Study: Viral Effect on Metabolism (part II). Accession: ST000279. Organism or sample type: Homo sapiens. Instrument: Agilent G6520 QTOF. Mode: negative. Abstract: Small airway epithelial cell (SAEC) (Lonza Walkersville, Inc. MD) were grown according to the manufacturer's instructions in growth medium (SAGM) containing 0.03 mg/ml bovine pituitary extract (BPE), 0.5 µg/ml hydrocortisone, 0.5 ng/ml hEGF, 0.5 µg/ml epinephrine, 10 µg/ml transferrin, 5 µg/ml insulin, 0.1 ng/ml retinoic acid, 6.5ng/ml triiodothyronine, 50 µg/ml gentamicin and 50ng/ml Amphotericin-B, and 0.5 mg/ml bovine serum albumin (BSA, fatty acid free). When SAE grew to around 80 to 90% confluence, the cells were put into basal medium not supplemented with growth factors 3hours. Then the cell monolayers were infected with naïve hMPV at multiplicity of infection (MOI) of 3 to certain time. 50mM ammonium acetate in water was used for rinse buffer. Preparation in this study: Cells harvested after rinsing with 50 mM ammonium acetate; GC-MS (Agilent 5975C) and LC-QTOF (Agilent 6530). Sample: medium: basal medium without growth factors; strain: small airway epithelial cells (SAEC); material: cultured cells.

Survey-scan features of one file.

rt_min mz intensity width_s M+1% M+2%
22.07 364.237 1.5e3 143 - -
22.09 253.071 2.5e3 159 - -
22.09 271.079 1.6e3 38 - -
22.09 339.030 1.3e3 10 - -
22.11 214.914 1.6e3 24 - -
22.12 286.048 1.1e3 50 - -
22.16 286.911 2.5e3 69 - -
22.16 325.021 1.8e3 73 - -
22.16 365.231 1.2e3 8 - -
22.17 591.336 1.3e3 73 - -
22.21 463.280 1.3e3 7 - -
22.22 370.870 1.1e3 15 - -
22.26 461.290 1.5e3 23 - -
22.31 259.919 1.7e3 16 - -
22.31 214.916 1.6e3 7 - -
22.31 325.024 1.5e3 6 - -
22.31 166.975 1.5e3 15 - -
22.37 132.936 3.1e3 722 - -
22.37 263.041 1.6e3 6 - -
22.37 370.866 1.3e3 50 - -
22.39 216.919 1.2e3 83 - -
22.42 176.980 1.5e3 63 - -
22.42 365.237 1.3e3 9 - -
22.44 198.957 1.6e3 113 - -
22.44 609.347 1.4e3 14 - -
22.46 463.288 1.3e3 18 - -
22.46 370.870 1.2e3 5 - -
22.51 205.054 1.2e3 54 - -
22.52 489.278 1.2e3 26 - -
22.56 434.975 1.1e3 13 - -
22.57 253.070 2.4e3 56 - -
22.57 271.082 1.8e3 28 - -
22.57 339.029 1.3e3 23 - -
22.59 294.891 1.5e3 81 - -
22.59 345.014 1.5e3 124 - -
22.62 380.904 1.3e3 9 - -
22.62 489.285 1.1e3 5 - -
22.64 450.313 1.6e3 45 - -
22.64 255.023 1.4e3 57 - -
22.64 475.295 1.3e3 9 - -
22.66 134.972 2.0e3 178 - -
22.66 248.973 1.4e3 55 - -
22.66 475.301 1.1e3 31 - -
22.67 227.200 1.2e3 5 - -
22.69 398.864 1.2e3 10 - -
22.76 325.020 1.5e3 21 - -
22.81 214.914 2.0e3 35 - -
22.82 463.289 1.2e3 27 - -
22.84 196.904 1.3e3 20 - -
22.87 448.267 1.6e3 50 - -
22.87 168.966 1.2e3 26 - -
22.91 476.334 1.9e3 39 - -
22.94 271.081 1.5e3 32 - -
22.94 398.861 1.3e3 32 - -
22.99 263.038 1.8e3 41 - -
23.01 260.919 1.6e3 139 - -
23.02 288.913 1.9e3 10 - -
23.04 432.260 1.2e3 7 - -
23.04 391.248 1.2e3 21 - -
23.07 461.287 1.4e3 30 - -
23.07 599.376 1.3e3 27 - -
23.09 202.054 1.4e3 198 - -
23.09 450.315 1.4e3 39 - -
23.09 254.021 1.1e3 9 - -
23.11 205.054 1.3e3 44 - -
23.12 957.971 2.4e3 5 - -
23.12 227.202 2.4e3 9 - -
23.12 196.994 2.0e3 171 - -
23.12 337.234 1.9e3 11 - -
23.12 241.217 1.7e3 6 - -
23.12 281.248 1.6e3 23 - -
23.12 263.038 1.5e3 20 - -
23.12 119.137 1.5e3 38 - -
23.12 1062.019 1.5e3 95 - -
23.12 325.024 1.3e3 22 - -
23.12 489.275 1.2e3 9 - -
23.12 691.977 1.1e3 12 - -
23.16 448.267 1.3e3 98 - -
23.16 304.169 1.2e3 41 - -
23.17 249.025 2.8e3 33 - -
23.17 116.998 1.4e3 45 - -
23.21 475.300 1.2e3 16 - -
23.22 254.905 1.7e3 51 - -
23.22 132.997 1.6e3 97 - -
23.24 176.979 1.4e3 32 - -
23.24 191.020 1.2e3 58 - -
23.24 155.061 1.2e3 175 - -
23.26 195.031 1.5e3 8 - -
23.27 297.028 1.3e3 76 - -
23.27 441.871 1.1e3 109 - -
23.31 534.808 1.3e3 48 - -
23.34 255.025 1.5e3 39 - -
23.36 780.028 1.2e3 535 - -
23.36 463.293 1.1e3 12 - -
23.37 198.956 1.5e3 36 - -
23.39 270.881 2.2e3 313 - -
23.39 204.913 1.5e3 75 - -
23.46 132.999 1.2e3 9 - -
23.49 288.911 2.1e3 29 - -
23.49 254.958 1.2e3 14 - -
23.51 196.996 1.9e3 21 - -
23.51 380.902 1.4e3 56 - -
23.52 263.041 1.5e3 12 - -
23.52 116.998 1.3e3 11 - -
23.56 288.914 2.0e3 8 - -
23.56 325.023 1.6e3 21 - -
23.56 195.035 1.5e3 26 - -
23.56 297.027 1.3e3 59 - -
23.57 475.840 1.5e3 36 - -
23.59 284.269 1.6e3 20 - -
23.61 380.902 1.6e3 97 - -
23.61 591.335 1.4e3 141 - -
23.62 257.925 2.8e3 330 - -
23.64 475.837 1.5e3 7 - -
23.64 448.987 1.1e3 74 - -
23.66 198.958 1.4e3 6 - -
23.67 288.908 1.8e3 11 - -
23.67 195.032 1.3e3 20 - -
23.69 253.070 2.8e3 48 - -
23.71 364.889 1.2e3 60 - -
23.74 176.980 1.2e3 25 - -
23.77 345.013 1.7e3 86 - -
23.79 254.020 1.2e3 25 - -
23.81 196.904 1.4e3 13 - -
23.82 417.269 1.1e3 33 - -
23.84 198.953 1.4e3 21 - -
23.87 475.840 1.3e3 20 - -
23.92 255.026 1.2e3 8 - -
23.94 364.891 1.3e3 5 - -
23.97 275.106 1.6e3 212 - -
23.99 364.238 1.2e3 98 - -
24.01 435.283 1.7e3 51 - -
24.01 198.955 1.3e3 10 - -
24.04 198.957 1.4e3 50 - -
24.04 450.312 1.2e3 42 - -
24.06 358.879 2.0e3 298 - -
24.06 435.288 1.4e3 7 - -
24.06 191.020 1.4e3 60 - -
24.06 216.919 1.2e3 47 - -
24.09 395.867 2.1e3 228 - -
24.09 1030.013 2.0e3 945 - -
24.09 304.170 1.3e3 90 - -
24.09 176.979 1.2e3 29 - -
24.11 263.038 1.7e3 53 - -
24.11 225.078 1.2e3 13 - -
24.12 208.935 3.8e3 264 - -
24.14 253.071 3.0e3 34 - -
24.14 456.831 1.7e3 207 - -
24.14 476.840 1.4e3 29 - -
24.14 311.902 1.2e3 42 - -
24.14 227.200 1.2e3 10 - -
24.16 254.905 1.8e3 89 - -
24.16 439.875 1.3e3 184 - -
24.19 473.844 1.1e3 201 - -
24.24 518.848 1.6e3 254 47 32
24.24 171.139 1.3e3 80 - -
24.26 318.888 1.7e3 171 - -
24.26 391.245 1.2e3 29 - -
24.27 116.998 1.2e3 8 - -
24.29 450.309 1.2e3 32 - -
24.31 461.289 1.5e3 183 - -
24.32 440.871 2.4e3 265 - -
24.32 397.864 2.4e3 227 - -
24.32 463.291 1.2e3 26 - -
24.34 195.033 1.6e3 46 - -
24.36 134.973 2.3e3 236 - -
24.39 578.815 1.1e3 87 - -
24.41 255.023 1.6e3 87 - -
24.41 202.054 1.5e3 52 - -
24.42 338.896 3.3e3 254 - -
24.42 356.994 2.5e3 273 - -
24.44 263.042 1.5e3 7 - -
24.46 215.033 1.3e3 8 - -
24.46 339.031 1.2e3 62 - -
24.49 434.970 1.8e3 239 - -
24.51 534.807 1.9e3 180 - -
24.51 473.279 1.8e3 48 40 -
24.51 198.954 1.5e3 17 - -
24.51 412.824 1.5e3 102 - -
24.51 270.930 1.2e3 11 - -
24.51 354.856 1.1e3 110 - -
24.52 168.965 1.5e3 124 - -
24.52 260.921 1.5e3 19 - -
24.54 475.301 1.2e3 103 - -
24.54 307.015 1.2e3 35 - -
24.62 398.863 2.1e3 211 - -
24.62 325.022 1.7e3 54 - -
24.62 476.840 1.5e3 39 - -
24.62 448.269 1.2e3 19 - -
24.62 417.268 1.1e3 24 - -
24.66 270.934 1.3e3 34 - -
24.72 609.348 1.5e3 10 - -
24.77 114.926 1.4e3 126 - -
24.77 983.997 1.4e3 162 - -
24.79 475.841 1.6e3 68 - -
24.81 274.881 2.8e3 230 - -
24.81 414.873 2.5e3 215 - -
24.81 198.955 1.3e3 7 - -
24.81 176.977 1.2e3 37 - -
24.82 249.027 2.7e3 9 - -
